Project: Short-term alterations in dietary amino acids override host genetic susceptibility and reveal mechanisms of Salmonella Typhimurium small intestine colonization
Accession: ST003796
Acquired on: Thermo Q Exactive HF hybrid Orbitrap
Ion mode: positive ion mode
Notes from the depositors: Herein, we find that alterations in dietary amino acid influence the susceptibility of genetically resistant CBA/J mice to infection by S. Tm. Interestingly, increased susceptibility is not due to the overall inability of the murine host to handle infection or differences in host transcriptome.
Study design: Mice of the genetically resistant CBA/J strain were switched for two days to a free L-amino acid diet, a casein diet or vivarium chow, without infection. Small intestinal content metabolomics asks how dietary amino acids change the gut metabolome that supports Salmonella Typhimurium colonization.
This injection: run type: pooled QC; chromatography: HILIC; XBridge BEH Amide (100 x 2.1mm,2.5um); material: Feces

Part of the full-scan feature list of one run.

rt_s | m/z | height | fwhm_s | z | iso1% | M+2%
513 | 305.1454 | 3.9e5 | 6 | - | - | -
513 | 571.3198 | 7.1e5 | 6 | 1 | 29 | -
513 | 343.2339 | 5.3e5 | 10 | 1 | 24 | -
513 | 383.2036 | 5.3e5 | 6 | 1 | 19 | -
513 | 458.2971 | 4.5e5 | 10 | 1 | 27 | -
513 | 439.2243 | 2.4e6 | 6 | 2 | 43 | -
513 | 384.1876 | 1.4e6 | 7 | - | - | -
513 | 306.1593 | 1.0e6 | 5 | - | - | -
513 | 278.1533 | 9.0e5 | 5 | - | - | -
513 | 163.0714 | 8.9e5 | 5 | - | - | -
513 | 462.2193 | 8.6e5 | 6 | 1 | 21 | -
513 | 319.1499 | 6.2e5 | 5 | 1 | 17 | -
513 | 331.1610 | 5.3e5 | 10 | 1 | 25 | -
514 | 288.2281 | 2.9e6 | 5 | 1 | 14 | -
514 | 878.4442 | 5.4e5 | 5 | - | - | -
514 | 517.3110 | 4.7e5 | 5 | 1 | 21 | -
514 | 207.0976 | 2.0e6 | 5 | - | - | -
514 | 877.4410 | 1.3e6 | 5 | - | - | -
514 | 802.4665 | 6.9e5 | 5 | 1 | 48 | 12
515 | 401.7370 | 9.1e5 | 5 | 2 | 42 | -
515 | 585.3296 | 7.2e5 | 5 | 2 | 79 | -
515 | 346.1720 | 6.7e5 | 5 | 1 | 20 | -
516 | 473.2830 | 1.4e6 | 5 | 1 | 21 | -
516 | 854.4038 | 4.8e5 | 5 | 1 | 47 | -
516 | 225.1234 | 3.1e6 | 6 | 1 | 12 | -
516 | 206.1520 | 2.5e6 | 8 | 2 | 26 | -
516 | 797.6871 | 1.9e6 | 5 | 3 | 107 | -
516 | 408.2240 | 1.6e6 | 5 | - | - | -
516 | 347.2288 | 1.5e6 | 5 | 1 | 16 | -
516 | 446.2608 | 5.7e5 | 6 | - | - | -
516 | 451.2299 | 4.2e5 | 5 | - | - | -
516 | 174.0762 | 2.2e6 | 5 | 1 | 8 | -
516 | 389.2393 | 1.2e6 | 5 | 1 | 21 | -
517 | 235.0925 | 9.3e5 | 5 | 1 | 11 | -
517 | 216.1470 | 7.8e5 | 5 | 2 | 23 | -
517 | 334.1243 | 6.4e5 | 6 | - | - | -
517 | 255.1339 | 5.6e5 | 6 | 1 | 16 | -
517 | 103.1231 | 1.6e6 | 5 | 1 | 6 | -
517 | 617.3615 | 5.6e5 | 5 | 1 | 32 | -
518 | 86.0969 | 3.2e6 | 5 | 1 | 6 | -
518 | 190.0823 | 8.4e5 | 5 | - | - | -
518 | 234.1084 | 2.3e6 | 5 | 1 | 9 | -
518 | 203.1391 | 5.4e5 | 5 | 1 | 12 | -
518 | 375.2349 | 1.3e6 | 5 | 1 | 24 | -
518 | 332.1563 | 1.3e6 | 5 | 1 | 16 | -
518 | 248.1241 | 1.1e6 | 5 | 1 | 13 | -
518 | 170.0925 | 8.1e5 | 9 | - | - | -
518 | 204.0980 | 5.9e5 | 5 | - | - | -
519 | 599.2908 | 5.7e5 | 5 | 2 | 61 | -
519 | 591.2732 | 4.2e5 | 5 | 1 | 24 | -
519 | 388.2552 | 1.6e6 | 5 | 1 | 18 | -
519 | 174.1602 | 4.2e5 | 7 | - | - | -
519 | 259.1289 | 9.6e5 | 4 | 1 | 13 | -
519 | 372.1876 | 8.2e5 | 17 | - | - | -
519 | 402.2458 | 8.3e5 | 6 | - | - | -
519 | 460.2764 | 7.5e5 | 5 | 1 | 23 | -
519 | 239.1502 | 5.2e5 | 5 | 1 | 13 | -
520 | 374.2398 | 3.3e6 | 5 | 1 | 16 | -
520 | 394.7424 | 1.5e6 | 6 | 2 | 42 | -
520 | 262.1033 | 1.4e6 | 12 | - | - | -
520 | 361.2443 | 1.3e6 | 10 | 1 | 19 | -
520 | 402.2709 | 1.2e6 | 6 | 1 | 20 | -
520 | 319.1400 | 8.6e5 | 5 | - | - | -
520 | 259.0860 | 5.0e5 | 6 | - | - | -
521 | 592.3121 | 6.3e5 | 5 | - | - | -
522 | 338.1821 | 2.9e6 | 5 | - | - | -
522 | 416.2614 | 2.6e6 | 5 | 1 | 19 | -
522 | 260.1969 | 2.6e6 | 5 | 1 | 12 | -
522 | 369.2495 | 8.6e5 | 6 | 1 | 20 | -
522 | 345.2243 | 8.6e5 | 5 | 1 | 16 | -
522 | 358.1719 | 7.5e5 | 7 | - | - | -
522 | 581.3292 | 4.1e5 | 3 | 1 | 28 | -
522 | 185.1286 | 1.0e6 | 5 | 2 | 17 | -
522 | 412.2189 | 3.1e6 | 5 | 1 | 21 | -
522 | 189.1347 | 1.0e6 | 5 | 1 | 9 | -
522 | 287.1349 | 6.5e5 | 5 | 1 | 11 | -
522 | 339.1854 | 4.4e5 | 5 | - | - | -
523 | 356.1927 | 1.2e6 | 7 | 1 | 21 | -
523 | 417.2454 | 4.5e5 | 5 | - | - | -
523 | 317.2183 | 3.0e6 | 5 | 1 | 16 | -
524 | 426.2093 | 1.8e6 | 7 | 1 | 18 | -
524 | 269.1130 | 7.2e5 | 5 | 1 | 18 | -
524 | 409.2444 | 5.0e5 | 5 | 1 | 26 | -
524 | 161.1285 | 2.2e6 | 5 | - | - | -
524 | 253.0931 | 5.2e5 | 5 | - | - | -
524 | 188.1394 | 5.1e5 | 5 | - | - | -
525 | 278.1532 | 1.1e6 | 5 | 1 | 15 | -
525 | 331.2086 | 6.8e5 | 5 | 1 | 18 | -
525 | 126.0913 | 5.2e5 | 6 | - | - | -
525 | 265.1295 | 4.6e5 | 6 | - | - | -
525 | 299.0849 | 5.6e5 | 6 | - | - | -
525 | 530.3045 | 1.0e6 | 5 | - | - | -
525 | 130.0863 | 4.7e5 | 10 | - | - | -
525 | 351.1760 | 1.3e6 | 21 | 1 | 15 | -
525 | 553.1988 | 8.6e5 | 4 | 1 | 18 | -
526 | 306.1294 | 5.5e5 | 6 | 1 | 14 | 16
526 | 341.1818 | 3.9e5 | 5 | - | - | -
526 | 337.1439 | 8.2e5 | 6 | - | - | -
526 | 309.1291 | 5.5e5 | 20 | - | - | -
527 | 276.1190 | 2.6e6 | 5 | 1 | 12 | -
527 | 304.1502 | 2.2e6 | 5 | 1 | 13 | -
527 | 873.4133 | 5.4e5 | 5 | 3 | 138 | -
527 | 445.2768 | 4.0e5 | 5 | - | - | -
527 | 308.0909 | 2.8e6 | 5 | 1 | 12 | 5
527 | 328.1059 | 1.9e6 | 17 | - | - | -
527 | 235.0924 | 6.9e5 | 5 | 1 | 13 | -
527 | 315.1660 | 5.4e5 | 5 | - | - | -
527 | 204.0979 | 1.3e6 | 5 | 1 | 10 | -
527 | 163.0713 | 9.6e5 | 5 | 1 | 7 | -
528 | 217.0819 | 4.1e5 | 7 | - | - | -
528 | 205.0819 | 1.9e6 | 2 | - | - | -
528 | 310.1758 | 1.5e6 | 11 | - | - | -
529 | 365.1818 | 9.3e5 | 5 | - | - | -
529 | 326.1821 | 8.1e5 | 5 | 1 | 18 | -
529 | 571.3448 | 6.7e5 | 5 | 1 | 24 | -
529 | 205.0819 | 2.1e6 | 3 | 1 | 9 | -
529 | 272.1352 | 2.0e6 | 5 | 1 | 12 | -
529 | 331.2337 | 8.8e5 | 5 | 1 | 19 | -
529 | 347.2287 | 1.4e6 | 5 | 1 | 17 | -
529 | 304.1613 | 9.8e5 | 6 | 1 | 14 | -
529 | 564.3137 | 7.9e5 | 5 | 1 | 24 | -
529 | 527.7527 | 7.6e5 | 5 | 2 | 51 | -
529 | 312.1664 | 4.1e5 | 10 | - | - | -
530 | 360.1497 | 3.0e6 | 6 | 1 | 13 | -
530 | 347.1923 | 5.3e5 | 5 | 1 | 17 | -
531 | 234.1084 | 1.7e6 | 5 | 1 | 9 | -
531 | 415.1933 | 1.2e6 | 5 | 1 | 21 | -
531 | 374.2396 | 2.9e6 | 6 | - | - | -
531 | 293.1341 | 5.1e5 | 5 | - | - | -
532 | 249.1081 | 1.1e6 | 5 | - | - | -
532 | 375.2429 | 4.8e5 | 6 | - | - | -
532 | 347.1559 | 9.0e5 | 5 | 1 | 14 | -
532 | 389.2393 | 9.0e5 | 5 | - | - | -
532 | 258.1083 | 6.9e5 | 5 | 1 | 13 | -
532 | 264.1189 | 4.0e5 | 7 | - | - | -
533 | 259.1401 | 1.4e6 | 5 | 1 | 12 | -
533 | 442.1918 | 1.1e6 | 17 | 1 | 22 | -
533 | 556.2360 | 9.0e5 | 5 | 1 | 27 | -
533 | 373.2443 | 6.0e5 | 5 | - | - | -
533 | 257.1243 | 5.1e5 | 4 | - | - | -
533 | 434.2244 | 1.4e6 | 6 | 1 | 18 | -
533 | 317.2182 | 2.4e6 | 5 | 1 | 16 | -
533 | 383.2035 | 7.0e5 | 6 | 1 | 20 | -
533 | 871.9462 | 5.7e5 | 5 | 2 | 74 | -
533 | 457.2403 | 5.4e5 | 5 | 1 | 21 | -
533 | 444.2583 | 4.9e5 | 10 | - | - | -
533 | 286.6687 | 4.2e5 | 4 | 2 | 27 | -
534 | 472.2877 | 5.7e5 | 9 | 1 | 26 | -
534 | 349.1903 | 5.3e5 | 5 | 1 | 16 | -
534 | 522.2029 | 3.2e6 | 6 | 1 | 21 | 4
534 | 527.1583 | 2.0e6 | 7 | - | - | -
534 | 325.1128 | 1.3e6 | 5 | - | - | -
534 | 418.2659 | 1.1e6 | 7 | - | - | -
534 | 343.1234 | 7.7e5 | 5 | - | - | -
534 | 505.1762 | 6.8e5 | 5 | 1 | 21 | -
534 | 406.1455 | 5.4e5 | 5 | - | - | -
535 | 189.1710 | 7.4e5 | 5 | 1 | 15 | -
535 | 127.0390 | 4.7e5 | 6 | - | - | -
535 | 305.1454 | 7.1e5 | 7 | 1 | 16 | -
535 | 425.2393 | 6.4e5 | 7 | 1 | 23 | -
535 | 528.1617 | 4.4e5 | 6 | 1 | 24 | -
536 | 531.3137 | 2.2e6 | 5 | 1 | 27 | -
536 | 663.3110 | 1.6e6 | 4 | 2 | 72 | -
536 | 319.1248 | 6.3e5 | 6 | 1 | 13 | -
536 | 417.2707 | 5.8e5 | 6 | 1 | 21 | -
536 | 184.0734 | 2.7e6 | 4 | - | - | -
536 | 303.2026 | 1.6e6 | 5 | 1 | 15 | -
536 | 89.1077 | 5.4e5 | 4 | - | - | -
536 | 72.0808 | 1.1e6 | 5 | - | - | -
537 | 74.0964 | 3.3e6 | 20 | - | - | -
537 | 375.2350 | 2.4e6 | 5 | 1 | 16 | -
537 | 221.0850 | 4.8e5 | 24 | - | - | -
537 | 161.1285 | 2.6e6 | 6 | 1 | 7 | -
537 | 476.2715 | 1.5e6 | 7 | 1 | 22 | -
537 | 531.2889 | 5.2e5 | 6 | - | - | -
537 | 445.2768 | 4.8e5 | 6 | - | - | -
538 | 342.1394 | 3.1e6 | 6 | 1 | 15 | -
538 | 144.1020 | 4.2e5 | 6 | - | - | -
538 | 238.0921 | 2.2e6 | 26 | 1 | 10 | -
538 | 364.1212 | 6.0e5 | 5 | - | - | -
538 | 389.6900 | 8.3e5 | 6 | 2 | 46 | -
539 | 410.7247 | 5.7e5 | 5 | 2 | 33 | -
540 | 361.2080 | 7.6e5 | 6 | - | - | -
540 | 403.2551 | 7.4e5 | 8 | 1 | 19 | -
540 | 976.4481 | 4.0e5 | 6 | 1 | 46 | -
540 | 293.1059 | 4.7e5 | 20 | - | - | -
540 | 601.3667 | 7.7e5 | 5 | 1 | 32 | -
541 | 202.0710 | 4.7e5 | 23 | - | - | -
541 | 191.0663 | 2.0e6 | 2 | - | - | -
541 | 332.0951 | 7.1e5 | 10 | 1 | 13 | -
541 | 453.2090 | 6.0e5 | 7 | - | - | -
541 | 290.0845 | 4.4e5 | 15 | - | - | -
541 | 269.1060 | 1.4e6 | 18 | 1 | 18 | -
541 | 193.0820 | 1.2e6 | 5 | 1 | 8 | -
541 | 492.1923 | 8.0e5 | 5 | 1 | 20 | -
541 | 401.1779 | 7.6e5 | 5 | 1 | 18 | -
541 | 276.1554 | 5.6e5 | 5 | 1 | 14 | -
541 | 190.0823 | 5.3e5 | 5 | - | - | -
541 | 356.1927 | 5.2e5 | 5 | 1 | 16 | -
541 | 670.8562 | 4.8e5 | 6 | - | - | -
542 | 234.1085 | 1.6e6 | 5 | 1 | 10 | -
542 | 361.2444 | 7.5e5 | 5 | 1 | 16 | -
542 | 262.1034 | 6.4e5 | 5 | - | - | -
542 | 491.2249 | 4.8e5 | 4 | 1 | 34 | -
543 | 345.2247 | 4.4e5 | 5 | - | - | -
543 | 333.1403 | 7.9e5 | 6 | 1 | 16 | -
543 | 750.8830 | 1.7e6 | 5 | - | - | -
543 | 398.2034 | 7.3e5 | 6 | - | - | -
543 | 501.2588 | 5.3e5 | 4 | - | - | -
543 | 336.1400 | 4.4e5 | 6 | 1 | 17 | -
543 | 375.2238 | 3.4e6 | 5 | 1 | 17 | -
543 | 251.0954 | 6.4e5 | 18 | - | - | -
543 | 232.0816 | 5.2e5 | 23 | - | - | -
544 | 444.2816 | 1.2e6 | 9 | 1 | 22 | -
544 | 751.3843 | 1.3e6 | 5 | 2 | 47 | -
544 | 440.1762 | 1.0e6 | 14 | 1 | 23 | -
544 | 720.5536 | 7.3e5 | 4 | - | - | -
544 | 508.2863 | 5.0e5 | 4 | 2 | 39 | -
544 | 261.1194 | 3.4e6 | 4 | 1 | 11 | -
544 | 440.2252 | 1.7e6 | 4 | 1 | 20 | -
544 | 900.1895 | 7.0e5 | 5 | 2 | 78 | -
544 | 500.9245 | 6.7e5 | 5 | - | - | -
544 | 720.7542 | 5.0e5 | 3 | - | - | -
545 | 527.1583 | 1.8e6 | 4 | 1 | 19 | -
545 | 220.0928 | 1.4e6 | 4 | 1 | 10 | -
545 | 244.1292 | 9.3e5 | 4 | 1 | 14 | -
545 | 188.1156 | 9.0e5 | 4 | - | - | -
545 | 507.7847 | 8.9e5 | 4 | - | - | -
545 | 389.2393 | 8.5e5 | 4 | 1 | 19 | -
545 | 900.4404 | 7.6e5 | 4 | - | - | -
545 | 326.1822 | 4.3e5 | 4 | 1 | 22 | -
545 | 459.2924 | 1.0e6 | 4 | 1 | 19 | -
545 | 342.1771 | 6.8e5 | 4 | 1 | 15 | -
545 | 720.3532 | 6.8e5 | 4 | - | - | -
545 | 388.2301 | 5.3e5 | 6 | 1 | 19 | -
545 | 361.2192 | 3.9e5 | 5 | - | - | -
545 | 228.1173 | 2.1e6 | 4 | 1 | 3 | -
545 | 374.2396 | 1.4e6 | 4 | 1 | 18 | -
546 | 325.1128 | 7.8e5 | 5 | 1 | 17 | -
546 | 542.3296 | 5.1e5 | 5 | 1 | 23 | -
546 | 343.1233 | 4.2e5 | 5 | - | - | -
546 | 329.1566 | 1.7e6 | 3 | 1 | 13 | -
547 | 189.1710 | 6.9e5 | 6 | - | - | -
547 | 235.0924 | 1.4e6 | 5 | - | - | -
547 | 554.3112 | 4.1e5 | 4 | 2 | 50 | -
548 | 157.0739 | 6.4e5 | 5 | - | - | -
548 | 158.0924 | 1.5e6 | 1 | - | - | -
548 | 265.2386 | 6.1e5 | 9 | 1 | 18 | -
548 | 679.2874 | 5.2e5 | 3 | 1 | 30 | -
549 | 251.0695 | 1.4e6 | 5 | 1 | 10 | 6
549 | 70.0651 | 6.3e5 | 2 | - | - | -
549 | 111.0552 | 5.9e5 | 8 | - | - | -
550 | 417.1600 | 2.1e6 | 5 | 1 | 16 | 5
550 | 331.0262 | 1.0e6 | 5 | 1 | 9 | -
550 | 516.8010 | 8.5e5 | 6 | 2 | 57 | -
550 | 174.5333 | 6.3e5 | 2 | - | - | -
550 | 290.2072 | 5.2e5 | 6 | 1 | 16 | -
550 | 505.1379 | 4.4e5 | 4 | 1 | 25 | -
550 | 591.2717 | 7.6e5 | 4 | 1 | 23 | -
550 | 175.7074 | 6.3e5 | 6 | - | - | -
550 | 292.1137 | 1.0e6 | 5 | - | - | -
550 | 320.1087 | 6.8e5 | 12 | - | - | -
550 | 350.2275 | 4.3e5 | 3 | - | - | -
551 | 158.0925 | 2.3e6 | 5 | - | - | -
551 | 523.3423 | 1.9e6 | 4 | 1 | 17 | -
551 | 255.1073 | 1.1e6 | 4 | - | - | -
551 | 697.4536 | 7.3e5 | 4 | - | - | -
551 | 70.0651 | 6.8e5 | 3 | - | - | -
551 | 598.7987 | 5.0e5 | 4 | 2 | 76 | -
551 | 260.1717 | 1.1e6 | 6 | 1 | 14 | -
551 | 116.0705 | 1.6e6 | 3 | - | - | -
551 | 400.1448 | 7.6e5 | 5 | - | - | -
551 | 197.1009 | 7.1e5 | 6 | - | - | -
552 | 358.1847 | 5.7e5 | 8 | - | - | -
552 | 116.0705 | 1.6e6 | 3 | - | - | -
552 | 811.4000 | 4.4e5 | 9 | 1 | 37 | -
553 | 110.0712 | 3.6e6 | 3 | - | - | -
553 | 433.2040 | 5.4e5 | 6 | 1 | 30 | -
553 | 272.7039 | 4.1e5 | 1 | - | - | -
554 | 347.1768 | 5.6e5 | 5 | 2 | 51 | -
554 | 110.0712 | 3.0e6 | 1 | - | - | -
554 | 220.0928 | 4.7e5 | 5 | - | - | -
555 | 414.2358 | 4.6e5 | 5 | 3 | 74 | -
555 | 543.3977 | 5.3e5 | 5 | - | - | -
555 | 265.1946 | 5.2e5 | 5 | 2 | 28 | -
555 | 276.1190 | 1.9e6 | 5 | - | - | -
555 | 618.3204 | 5.4e5 | 5 | 1 | 29 | -
556 | 343.2087 | 5.5e5 | 7 | - | - | -
556 | 333.2130 | 1.4e6 | 5 | 1 | 16 | -
556 | 374.2397 | 3.2e6 | 5 | 1 | 18 | 2
556 | 315.2026 | 5.8e5 | 14 | 1 | 18 | -
557 | 235.0925 | 1.9e6 | 5 | - | - | -
558 | 360.2239 | 2.3e6 | 5 | 1 | 17 | -
558 | 466.2144 | 2.0e6 | 5 | 1 | 20 | 3
558 | 568.2837 | 6.5e5 | 4 | 1 | 27 | -
558 | 786.8781 | 4.0e5 | 5 | 2 | 74 | -
558 | 247.1037 | 8.8e5 | 5 | - | - | -
558 | 373.2193 | 5.3e5 | 7 | 1 | 18 | -
558 | 733.3624 | 4.6e5 | 6 | 1 | 37 | -
558 | 329.1930 | 2.1e6 | 6 | - | - | -
558 | 278.1233 | 4.6e5 | 7 | 1 | 14 | -
559 | 279.2102 | 9.9e5 | 6 | - | - | -
559 | 461.2716 | 6.6e5 | 5 | - | - | -
559 | 323.1448 | 1.1e6 | 4 | 1 | 16 | -
559 | 323.1283 | 5.5e5 | 5 | - | - | -
560 | 130.0863 | 3.5e6 | 1 | - | - | -
560 | 301.1506 | 1.4e6 | 4 | 1 | 15 | -
560 | 663.8539 | 4.5e5 | 4 | 1 | 36 | -
560 | 84.0812 | 3.4e6 | 1 | - | - | -
560 | 360.1498 | 4.4e5 | 6 | 1 | 17 | -
560 | 244.1656 | 2.1e6 | 19 | 1 | 13 | -
560 | 417.1866 | 8.3e5 | 5 | 1 | 20 | -
560 | 623.3144 | 5.0e5 | 4 | 1 | 30 | -
561 | 827.9900 | 5.3e5 | 7 | - | - | -
561 | 129.1022 | 1.8e6 | 1 | - | - | -
561 | 234.1812 | 9.6e5 | 6 | - | - | -
562 | 501.3030 | 1.7e6 | 6 | - | - | -
562 | 435.2398 | 2.6e6 | 6 | 2 | 45 | -
562 | 828.4915 | 6.0e5 | 5 | 2 | 50 | -
562 | 869.4719 | 5.9e5 | 6 | 1 | 51 | -
562 | 246.1812 | 1.5e6 | 5 | - | - | -
563 | 184.0734 | 2.2e6 | 14 | - | - | -
563 | 651.2815 | 1.2e6 | 5 | - | - | -
563 | 118.0862 | 8.3e5 | 43 | - | - | -
563 | 129.1022 | 3.5e6 | 3 | 1 | 7 | -
563 | 426.2457 | 5.3e5 | 8 | 1 | 24 | -
563 | 652.2849 | 3.9e5 | 5 | - | - | -
564 | 148.1098 | 1.2e6 | 5 | - | - | -
564 | 249.0717 | 8.4e5 | 7 | - | - | -
564 | 293.2181 | 1.0e6 | 4 | - | - | -
564 | 349.1352 | 5.5e5 | 12 | - | - | -
564 | 849.7208 | 1.2e6 | 6 | 3 | 138 | -
564 | 637.5425 | 6.8e5 | 6 | 2 | 117 | -
564 | 515.3188 | 6.3e5 | 6 | - | - | -
564 | 169.0948 | 4.0e5 | 5 | - | - | -
565 | 174.1350 | 1.7e6 | 4 | 1 | 8 | -
565 | 637.7932 | 1.0e6 | 7 | 2 | 41 | -
565 | 328.1865 | 3.1e6 | 5 | 1 | 14 | -
565 | 398.1782 | 6.4e5 | 6 | 1 | 20 | -
565 | 496.2247 | 4.4e5 | 4 | 1 | 21 | -
565 | 643.3588 | 3.9e5 | 4 | 2 | 65 | -
565 | 213.0981 | 6.5e5 | 1 | - | - | -
565 | 844.5069 | 5.0e5 | 5 | 1 | 54 | -
565 | 378.1143 | 4.2e5 | 8 | 1 | 19 | -
566 | 116.0705 | 1.3e6 | 1 | - | - | -
566 | 350.1192 | 9.5e5 | 6 | - | - | -
566 | 375.2237 | 9.0e5 | 7 | 1 | 24 | -
566 | 422.7570 | 2.3e6 | 6 | 2 | 35 | -
567 | 406.2118 | 7.6e5 | 6 | 1 | 21 | 72
567 | 319.1247 | 4.0e5 | 6 | - | - | -
567 | 475.7380 | 4.6e5 | 4 | 2 | 62 | -
568 | 301.1869 | 3.2e6 | 6 | - | - | -
568 | 262.1033 | 2.6e6 | 6 | - | - | -
568 | 74.0964 | 3.0e6 | 9 | - | - | -
568 | 116.0705 | 2.6e6 | 6 | 1 | 6 | -
568 | 403.1934 | 5.3e5 | 7 | - | - | -
569 | 133.0972 | 3.1e6 | 6 | - | - | -
569 | 302.1902 | 4.7e5 | 6 | - | - | -
569 | 521.2388 | 8.3e5 | 6 | - | - | -
569 | 461.2716 | 1.1e6 | 6 | - | - | -
569 | 374.2146 | 7.6e5 | 6 | 1 | 12 | -
569 | 115.0865 | 6.1e5 | 5 | - | - | -
569 | 285.1193 | 3.1e6 | 6 | 1 | 13 | -
570 | 448.2764 | 4.1e5 | 5 | - | - | -
570 | 345.2131 | 1.8e6 | 12 | - | - | -
570 | 391.1457 | 5.0e5 | 7 | 1 | 16 | -
570 | 479.6051 | 6.4e5 | 4 | 3 | 76 | -
570 | 718.9036 | 5.7e5 | 6 | - | - | -
570 | 465.2092 | 4.8e5 | 10 | - | - | -
570 | 221.0769 | 3.1e6 | 5 | 1 | 9 | -
570 | 299.1349 | 1.2e6 | 5 | 1 | 17 | -
570 | 317.1931 | 1.1e6 | 9 | - | - | -
570 | 557.2928 | 6.9e5 | 5 | 2 | 57 | -
570 | 298.1509 | 6.6e5 | 5 | 1 | 16 | -
570 | 496.2513 | 4.2e5 | 6 | - | - | -
571 | 329.1935 | 5.3e5 | 5 | - | - | -
571 | 431.2612 | 1.1e6 | 8 | 1 | 19 | -
571 | 725.2456 | 7.9e5 | 4 | 1 | 24 | -
571 | 546.3246 | 5.5e5 | 5 | - | - | -
571 | 373.2192 | 5.2e5 | 8 | 1 | 19 | -
571 | 719.4050 | 4.5e5 | 5 | 2 | 61 | -
571 | 664.3623 | 4.4e5 | 6 | - | - | -
571 | 387.1985 | 5.7e5 | 6 | - | - | -
572 | 247.1535 | 4.7e5 | 4 | - | - | -
572 | 434.2371 | 4.4e5 | 5 | - | - | -
572 | 361.2080 | 1.5e6 | 7 | - | - | -
572 | 472.2441 | 4.6e5 | 4 | - | - | -
572 | 310.1132 | 7.2e5 | 7 | - | - | -
572 | 222.6558 | 5.2e5 | 5 | - | - | -
572 | 360.1499 | 2.3e6 | 5 | 1 | 14 | -
572 | 416.2139 | 1.3e6 | 6 | - | - | -
572 | 203.1027 | 6.7e5 | 6 | - | - | -
572 | 487.2875 | 5.4e5 | 7 | 1 | 20 | -
572 | 404.2504 | 5.0e5 | 5 | - | - | -
572 | 109.0284 | 4.6e5 | 4 | - | - | -
572 | 333.1403 | 4.1e5 | 5 | - | - | -
573 | 85.0289 | 2.6e6 | 5 | 1 | 5 | -
573 | 163.0601 | 2.4e6 | 5 | 1 | 8 | -
573 | 97.0286 | 2.0e6 | 5 | - | - | -
573 | 127.0390 | 1.5e6 | 3 | - | - | -
